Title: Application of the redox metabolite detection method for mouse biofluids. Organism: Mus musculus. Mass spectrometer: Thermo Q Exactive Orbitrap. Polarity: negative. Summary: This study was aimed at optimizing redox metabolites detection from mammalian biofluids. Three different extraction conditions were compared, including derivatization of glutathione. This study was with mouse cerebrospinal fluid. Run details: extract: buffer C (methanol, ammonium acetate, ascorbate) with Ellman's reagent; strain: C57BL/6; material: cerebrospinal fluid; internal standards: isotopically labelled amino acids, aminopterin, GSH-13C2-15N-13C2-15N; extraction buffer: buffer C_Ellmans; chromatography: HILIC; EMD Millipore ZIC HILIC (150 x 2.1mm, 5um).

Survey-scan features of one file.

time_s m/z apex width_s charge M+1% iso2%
383 426.937 6.4e5 4 - - -
383 394.987 1.3e5 4 - - -
383 276.988 1.2e5 4 - - -
383 316.739 1.1e5 6 - - -
383 428.932 9.4e4 4 - - -
383 394.931 9.0e4 4 - - -
383 321.985 8.9e4 4 - - -
383 395.000 6.7e4 4 - - -
383 365.976 5.0e4 3 - - -
383 261.996 4.5e4 4 - - -
383 531.943 4.1e4 5 - - -
383 379.007 3.8e4 7 - - -
383 522.958 3.3e5 5 1 15 -
383 194.991 1.5e5 73 - - -
383 154.981 1.0e5 16 - - -
383 116.983 9.4e4 38 - - -
383 201.982 8.1e4 12 - - -
383 237.487 8.0e4 10 - - -
383 488.992 7.8e4 10 - - -
383 252.486 6.7e4 12 - - -
383 86.033 6.6e4 27 - - -
383 326.019 5.4e4 10 - - -
383 280.236 5.0e4 14 - - -
383 318.737 5.0e4 6 - - -
383 217.836 4.8e4 6 - - -
383 458.979 4.6e4 12 - - -
383 344.030 4.6e4 6 - - -
383 273.025 4.5e4 9 - - -
383 422.004 4.4e4 24 - - -
383 389.819 4.1e4 6 - - -
383 385.052 4.0e4 23 - - -
384 593.960 6.3e5 15 1 23 -
384 274.481 1.5e5 14 - - -
384 335.029 1.5e5 10 - - -
384 479.974 1.1e5 8 - - -
384 339.001 1.2e5 11 - - -
384 315.003 1.1e5 9 - - -
384 243.023 9.7e4 12 - - -
384 124.987 9.1e4 8 - - -
384 129.024 8.3e4 9 - - -
